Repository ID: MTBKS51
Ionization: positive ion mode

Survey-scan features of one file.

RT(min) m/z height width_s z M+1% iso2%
4.93 441.130 1.3e2 3 1 30 -
4.93 339.064 1.0e2 5 - - -
4.93 365.163 7.8e1 3 - - -
4.93 229.972 7.1e1 7 - - -
4.93 450.192 6.7e1 3 - - -
4.93 457.112 4.1e1 4 - - -
4.95 562.155 5.3e1 4 - - -
4.95 186.958 4.5e1 5 - - -
4.96 947.280 4.6e1 4 - - -
4.96 404.996 3.5e1 5 - - -
4.97 436.021 1.7e2 4 1 26 14
4.97 379.040 1.7e2 7 - - -
4.97 365.039 1.6e2 10 - - -
4.97 1074.144 9.1e1 4 - - -
4.97 209.068 7.7e1 4 - - -
4.97 732.085 4.9e1 3 - - -
4.98 363.062 1.6e2 4 1 23 -
4.98 339.067 1.3e2 4 - - -
4.98 719.093 1.3e2 3 1 42 -
4.98 372.125 1.0e2 4 - - -
4.98 394.001 9.0e1 4 - - -
4.98 739.082 6.5e1 4 - - -
4.98 743.069 6.1e1 6 - - -
4.98 1129.080 3.9e1 3 - - -
4.99 359.115 1.3e2 4 - - -
4.99 373.126 7.7e1 4 - - -
4.99 704.131 3.9e1 4 - - -
4.99 386.138 3.9e1 7 - - -
4.99 331.115 3.4e1 4 - - -
5.04 102.013 4.6e1 22 - - -
5.04 1181.287 4.5e1 5 - - -
5.05 538.226 5.3e1 4 - - -
5.06 341.129 6.2e1 3 - - -
5.06 154.990 3.4e1 3 - - -
5.07 182.187 9.1e1 4 - - -
5.08 191.032 8.4e1 5 - - -
5.11 648.116 3.5e1 6 - - -
5.12 335.058 4.9e1 6 - - -
5.12 191.141 3.4e1 7 - - -
5.14 182.081 6.2e1 3 - - -
5.14 164.068 3.8e1 4 - - -
5.16 154.986 3.7e1 6 - - -
5.20 102.010 3.6e1 4 - - -
5.21 222.094 9.3e1 6 - - -
5.21 384.142 5.4e1 3 - - -
5.21 209.150 4.6e1 3 - - -
5.22 222.097 9.2e1 5 - - -
5.22 437.059 4.9e1 4 - - -
5.22 124.111 3.8e1 3 - - -
5.23 188.110 5.1e1 3 1 20 -
5.23 238.091 5.1e1 5 - - -
5.29 575.171 3.5e1 3 - - -
5.31 647.122 4.3e1 5 - - -
5.32 149.954 3.6e1 6 - - -
5.38 839.326 7.8e1 5 1 49 18
5.39 154.985 4.4e1 3 - - -
5.39 440.063 3.7e1 5 - - -
5.40 141.958 7.6e1 179 - - -
5.41 1216.410 1.2e2 3 1 74 -
5.41 1207.345 1.0e2 5 1 68 52
5.41 1223.311 8.9e1 4 - - -
5.41 693.109 8.8e1 3 1 46 -
5.41 465.090 8.2e1 4 - - -
5.41 620.139 4.6e1 5 1 62 -
5.41 502.161 4.4e1 6 - - -
5.42 624.215 1.3e2 7 - - -
5.42 557.157 1.2e2 6 1 30 -
5.42 559.142 1.1e2 6 1 33 -
5.42 687.118 7.6e1 5 - - -
5.42 615.161 7.2e1 10 1 47 -
5.42 351.106 7.1e1 2 1 23 -
5.42 607.158 5.5e1 7 - - -
5.42 635.153 4.5e1 3 - - -
5.42 1246.404 3.8e1 5 - - -
5.43 1167.351 8.5e1 5 1 58 -
5.43 638.237 7.4e1 8 - - -
5.43 663.145 6.6e1 3 - - -
5.43 579.171 6.5e1 4 - - -
5.43 647.114 5.3e1 7 - - -
5.43 102.014 4.9e1 7 - - -
5.43 639.230 4.1e1 3 - - -
5.43 1230.422 3.7e1 3 - - -
5.43 482.069 3.5e1 6 - - -
5.44 692.094 1.2e2 6 1 68 -
5.44 611.204 7.4e1 5 - - -
5.44 623.157 6.6e1 5 - - -
5.47 635.145 3.9e1 4 - - -
5.51 577.170 7.0e1 4 - - -
5.53 182.080 4.4e1 5 - - -
5.54 102.011 4.3e1 7 - - -
5.57 102.013 5.1e1 14 - - -
5.66 111.982 3.5e1 13 - - -
5.67 149.953 3.9e1 22 - - -
5.70 577.179 5.1e1 5 - - -
5.71 202.124 9.7e1 5 - - -
5.72 615.156 6.5e1 4 - - -
5.73 351.103 1.7e2 7 1 27 -
5.73 617.139 9.7e1 6 1 33 -
5.73 647.099 8.4e1 5 - - -
5.73 624.220 6.2e1 6 - - -
5.73 1202.380 6.2e1 4 1 64 36
5.73 693.105 4.8e1 5 - - -
5.74 646.094 1.1e2 7 - - -
5.74 559.144 5.0e1 10 - - -
5.74 457.199 3.9e1 7 - - -
5.74 209.149 3.7e1 5 - - -
5.74 638.236 3.5e1 8 - - -
5.75 610.209 8.9e1 8 1 39 -
5.76 809.316 8.2e1 7 - - -
5.76 309.221 6.5e1 3 1 19 -
5.76 371.116 5.8e1 7 - - -
5.78 592.165 1.5e2 5 - - -
5.78 631.135 4.0e1 3 - - -
5.79 309.224 4.7e1 4 1 26 -
5.82 111.979 3.7e1 3 - - -
5.90 536.034 4.1e1 7 - - -
5.91 532.034 1.6e2 7 1 25 43
5.91 202.124 1.4e2 9 - - -
5.91 837.347 1.3e2 8 1 64 25
5.91 138.127 1.2e2 8 - - -
5.91 414.156 9.6e1 5 - - -
5.91 875.278 8.8e1 5 - - -
5.91 218.102 8.6e1 7 - - -
5.91 434.070 6.1e1 7 1 33 -
5.91 516.060 3.6e1 6 - - -
5.92 714.275 6.2e1 5 - - -
5.92 533.031 4.2e1 5 - - -
5.92 516.072 3.8e1 4 - - -
5.94 576.169 6.6e1 11 - - -
5.94 422.119 9.2e1 8 - - -
5.94 714.284 5.7e1 4 - - -
5.95 252.106 1.1e2 8 - - -
5.97 467.064 3.4e1 9 - - -
5.99 102.016 4.4e1 4 - - -
6.00 111.982 3.6e1 11 - - -
6.05 369.112 1.6e2 10 1 26 -
6.05 610.208 5.4e1 15 - - -
6.08 102.012 5.1e1 35 - - -
6.09 111.983 4.4e1 7 - - -
6.12 154.991 3.9e1 12 - - -
6.16 577.176 4.2e1 6 - - -
6.17 823.332 1.2e2 9 1 52 -
6.18 158.001 1.1e2 136 - - -
6.18 207.062 6.6e1 15 - - -
6.18 824.326 6.1e1 8 1 31 -
6.20 111.981 3.5e1 6 - - -
6.22 130.007 8.1e1 104 - - -
6.26 207.063 7.1e1 7 1 14 -
6.30 805.320 3.3e1 10 - - -
6.32 111.982 3.6e1 5 - - -
6.33 525.189 8.1e1 7 - - -
6.33 597.129 3.9e1 5 - - -
6.35 596.113 5.9e1 9 - - -
6.35 191.141 4.7e1 10 - - -
6.47 186.955 8.6e1 31 - - -
6.51 154.988 4.4e1 11 - - -
6.61 112.015 3.8e1 28 - - -
6.70 111.983 3.8e1 20 - - -
6.76 154.987 3.9e1 11 - - -
6.84 111.980 4.7e1 13 - - -
6.86 143.037 3.9e1 15 - - -
6.87 151.950 3.4e1 24 - - -
6.90 149.952 6.4e1 67 - - -
6.92 186.957 8.4e1 5 - - -
6.97 171.991 3.4e1 21 - - -
6.98 111.980 3.8e1 5 - - -
7.00 151.953 3.9e1 3 - - -
7.04 102.012 5.6e1 33 - - -
7.04 102.506 3.7e1 23 - - -
7.05 151.950 3.9e1 46 - - -
7.13 111.984 3.7e1 17 - - -
7.19 102.011 4.3e1 16 - - -
7.20 154.988 4.5e1 4 - - -
7.21 128.950 9.2e1 261 - - -
7.21 115.964 3.4e1 31 - - -
7.26 111.983 4.0e1 20 - - -
7.28 149.951 6.5e1 23 - - -
7.53 111.981 4.2e1 3 - - -
7.56 154.988 4.3e1 18 - - -
7.57 102.013 4.4e1 11 - - -
7.63 186.954 8.8e1 20 - - -
7.66 130.007 8.2e1 191 - - -
7.66 111.982 4.1e1 53 - - -
7.72 158.001 1.2e2 317 - - -
7.72 154.988 5.2e1 4 - - -
7.75 130.965 1.1e2 289 - - -
7.75 102.015 5.3e1 11 - - -
7.77 149.952 5.6e1 26 - - -
7.79 169.978 3.4e1 5 - - -
7.86 154.989 4.4e1 3 - - -
7.86 169.975 3.3e1 8 - - -
7.90 102.015 4.5e1 7 - - -
7.95 518.097 4.0e1 10 - - -
7.95 317.049 3.7e1 8 - - -
7.97 169.977 3.6e1 27 - - -
7.99 482.220 6.1e1 5 - - -
8.01 154.989 3.6e1 6 - - -
8.04 149.955 4.4e1 5 - - -
8.09 102.012 3.4e1 14 - - -
8.12 482.219 4.4e1 6 - - -
8.15 228.195 5.3e1 3 - - -
8.16 186.956 1.0e2 76 - - -
8.17 154.985 4.4e1 8 - - -
8.21 228.192 5.6e1 9 - - -
8.26 149.953 6.0e1 21 - - -
8.51 141.959 6.7e1 27 - - -
8.57 154.991 3.9e1 6 - - -
8.62 141.961 6.9e1 3 - - -
8.64 151.950 3.9e1 53 - - -
8.66 111.983 4.3e1 36 - - -
8.68 154.988 3.6e1 4 - - -
8.71 151.952 4.5e1 8 - - -
8.71 182.967 3.3e1 4 - - -
8.76 102.013 4.8e1 25 - - -
8.77 128.951 7.9e1 5 - - -
8.84 151.948 3.9e1 6 - - -
8.85 141.958 6.1e1 8 - - -
8.90 154.989 4.4e1 6 - - -
8.90 433.235 3.6e1 5 - - -
8.91 486.090 9.7e1 9 - - -
8.91 369.165 7.6e1 10 - - -
8.91 487.088 6.0e1 7 1 32 -
8.91 169.976 3.3e1 3 - - -
8.92 267.117 1.6e2 4 - - -
8.92 121.063 1.5e2 14 - - -
8.92 409.158 9.0e1 23 1 31 -
8.92 486.083 8.8e1 5 - - -
8.92 281.100 7.1e1 8 - - -
8.92 795.326 4.4e1 4 - - -
8.93 466.215 1.1e2 11 - - -
8.93 425.128 6.4e1 5 - - -
8.95 267.119 1.2e2 17 - - -
8.95 425.133 6.2e1 6 1 30 -
8.95 488.259 5.0e1 11 - - -
8.96 467.217 3.6e1 10 - - -
8.97 141.956 4.8e1 3 - - -
9.00 475.242 4.3e1 14 - - -
9.03 141.958 5.1e1 7 - - -
9.04 474.240 1.2e2 20 - - -
9.05 425.127 5.4e1 15 - - -
9.05 487.092 3.5e1 4 - - -
9.06 389.178 6.8e1 4 - - -
9.06 151.949 3.7e1 12 - - -
9.07 488.249 4.2e1 4 - - -
9.07 169.975 3.6e1 10 - - -
9.09 102.011 4.0e1 19 - - -
9.11 488.256 3.3e1 5 - - -
9.14 433.238 3.4e1 3 - - -
9.17 475.244 3.6e1 5 - - -
9.17 474.245 8.9e1 7 1 50 10
9.22 790.369 3.8e1 12 - - -
9.22 154.984 3.5e1 4 - - -
9.23 169.978 3.9e1 7 - - -
9.24 171.987 3.5e1 18 - - -
9.26 242.278 6.5e1 7 - - -
9.26 281.099 3.7e1 6 - - -
9.28 404.200 9.1e1 13 1 28 -
9.28 111.981 3.5e1 6 - - -
9.30 141.961 6.6e1 9 - - -
9.30 267.115 5.6e1 7 - - -
9.33 486.085 3.6e1 5 - - -
9.33 153.952 3.4e1 6 - - -
9.35 405.203 3.3e1 6 - - -
9.37 389.180 4.5e1 8 - - -
9.39 149.952 8.6e1 56 - - -
9.39 419.217 6.6e1 23 - - -
9.39 141.960 6.0e1 4 - - -
9.40 267.119 6.5e1 5 - - -
9.43 151.951 4.7e1 25 - - -
9.44 288.286 3.7e1 11 1 27 -
9.45 111.985 4.2e1 11 - - -
9.45 102.012 3.3e1 14 - - -
9.47 267.120 5.7e1 3 - - -
9.50 121.958 3.5e1 35 - - -
9.52 111.979 3.7e1 7 - - -
9.54 242.281 4.0e1 28 - - -
9.61 153.952 3.6e1 5 - - -
9.62 111.982 3.5e1 4 - - -
9.63 141.959 6.0e1 36 - - -
9.66 171.988 4.1e1 32 - - -
9.66 139.986 3.4e1 30 - - -
9.66 153.949 4.6e1 22 - - -
9.68 182.960 3.7e1 3 - - -
9.77 151.949 6.0e1 55 - - -
9.79 186.956 8.5e1 81 - - -
9.82 102.013 4.3e1 7 - - -
9.82 154.990 3.4e1 11 - - -
9.83 111.983 3.8e1 11 - - -
9.88 184.983 3.3e1 5 - - -
9.91 128.950 7.6e1 82 - - -
9.93 130.007 8.0e1 86 - - -
9.94 111.982 3.8e1 8 - - -
9.95 153.950 4.0e1 3 - - -
9.98 154.990 3.3e1 10 - - -
9.99 346.291 1.1e2 17 1 25 -
9.99 135.116 6.6e1 26 - - -
9.99 337.229 6.0e1 11 - - -
9.99 297.240 4.6e1 9 - - -
9.99 171.988 3.8e1 9 - - -
10.00 376.298 3.9e1 4 - - -
10.04 191.177 6.1e1 29 - - -
10.04 139.988 3.9e1 17 - - -
10.10 381.255 9.0e1 16 - - -
10.10 390.314 1.2e2 21 - - -
10.11 376.301 8.1e1 23 - - -
10.12 390.319 1.1e2 10 - - -
10.13 128.949 6.8e1 20 - - -
10.13 337.230 4.9e1 7 - - -
10.13 341.258 4.7e1 5 - - -
10.14 141.958 5.4e1 5 - - -
10.18 391.315 3.4e1 11 - - -
10.23 135.114 4.2e1 7 - - -
10.23 154.987 3.9e1 7 - - -
10.26 337.234 4.4e1 9 - - -
10.30 102.018 3.8e1 3 - - -
10.31 354.279 7.6e1 22 - - -
10.32 154.985 3.8e1 4 - - -
10.34 110.017 5.6e1 330 - - -
10.35 186.956 7.5e1 45 - - -
10.35 346.292 6.1e1 18 - - -
10.38 153.950 4.5e1 22 - - -
10.39 390.315 7.6e1 9 - - -
10.40 381.253 5.2e1 6 - - -
10.43 337.233 3.6e1 10 - - -
10.43 191.178 4.3e1 3 - - -
10.43 182.963 4.1e1 5 - - -
10.44 141.958 5.5e1 7 - - -
10.44 139.987 3.8e1 18 - - -
10.47 135.115 4.2e1 13 - - -
10.49 104.504 4.5e1 50 - - -
10.50 381.258 4.9e1 3 - - -
10.51 154.985 4.1e1 5 - - -
10.57 139.988 3.7e1 8 - - -
10.58 390.316 6.8e1 12 - - -
10.60 354.274 4.8e1 4 - - -
10.61 154.989 3.5e1 16 - - -
10.63 376.299 4.2e1 11 - - -
10.63 139.986 3.7e1 11 - - -
10.67 154.985 3.9e1 6 - - -
10.68 141.958 5.8e1 11 - - -
10.68 128.952 5.2e1 16 - - -
10.76 121.958 4.1e1 60 - - -
10.78 141.957 4.6e1 3 - - -
10.79 182.957 3.5e1 5 - - -
10.82 139.987 4.2e1 3 - - -
10.91 153.950 5.1e1 32 - - -
10.91 121.957 4.2e1 24 - - -
10.92 128.950 5.4e1 62 - - -
10.97 141.958 5.6e1 13 - - -
10.97 184.983 3.5e1 10 - - -
10.98 182.961 4.4e1 8 - - -
11.03 113.963 7.4e1 90 - - -
11.06 184.981 4.2e1 4 - - -
11.09 141.920 3.5e1 16 - - -
11.10 186.953 6.8e1 4 - - -
11.12 158.960 1.4e2 59 - - -
11.23 154.985 4.2e1 5 - - -
11.25 184.982 4.3e1 7 - - -
11.29 153.950 5.4e1 13 - - -
11.30 186.959 6.5e1 16 - - -
11.35 141.956 4.8e1 5 - - -
11.35 184.985 4.5e1 5 - - -
11.36 186.954 6.0e1 6 - - -
11.37 121.958 4.2e1 25 - - -
11.38 130.964 5.4e1 31 - - -
11.42 153.947 4.4e1 4 - - -
11.42 184.980 4.3e1 12 - - -
11.44 139.989 4.7e1 5 - - -
11.47 139.924 3.7e1 24 - - -
11.48 335.274 3.3e1 12 - - -
11.52 182.959 4.1e1 5 - - -
11.56 141.959 5.8e1 31 - - -
11.60 141.956 4.3e1 13 - - -
11.64 572.435 4.2e1 4 - - -
11.69 186.954 4.7e1 5 - - -
11.69 139.986 5.2e1 33 - - -
11.72 182.956 4.6e1 5 - - -
11.78 186.959 5.8e1 8 - - -
11.79 379.305 4.6e1 3 - - -
11.80 141.960 3.7e1 3 - - -
11.80 616.451 3.3e1 10 - - -
11.84 528.397 8.4e1 8 - - -
11.85 141.956 4.4e1 3 - - -
11.85 366.310 3.8e1 4 1 33 -
11.86 115.964 3.6e1 44 - - -
11.86 485.376 3.5e1 3 - - -
11.88 154.983 3.7e1 6 - - -
11.89 440.352 9.3e1 14 - - -
11.89 141.959 5.4e1 12 - - -
11.89 529.409 4.7e1 13 - - -
11.90 572.428 5.8e1 17 1 39 -
11.90 190.979 3.9e1 14 - - -
11.91 130.007 5.8e1 56 - - -
11.91 141.921 4.2e1 50 - - -
11.94 485.383 4.2e1 7 - - -
11.96 498.393 5.0e1 20 - - -
11.97 401.281 3.8e1 6 - - -
12.00 485.372 3.3e1 5 - - -
12.00 423.333 3.3e1 3 - - -
12.02 184.982 4.9e1 6 - - -
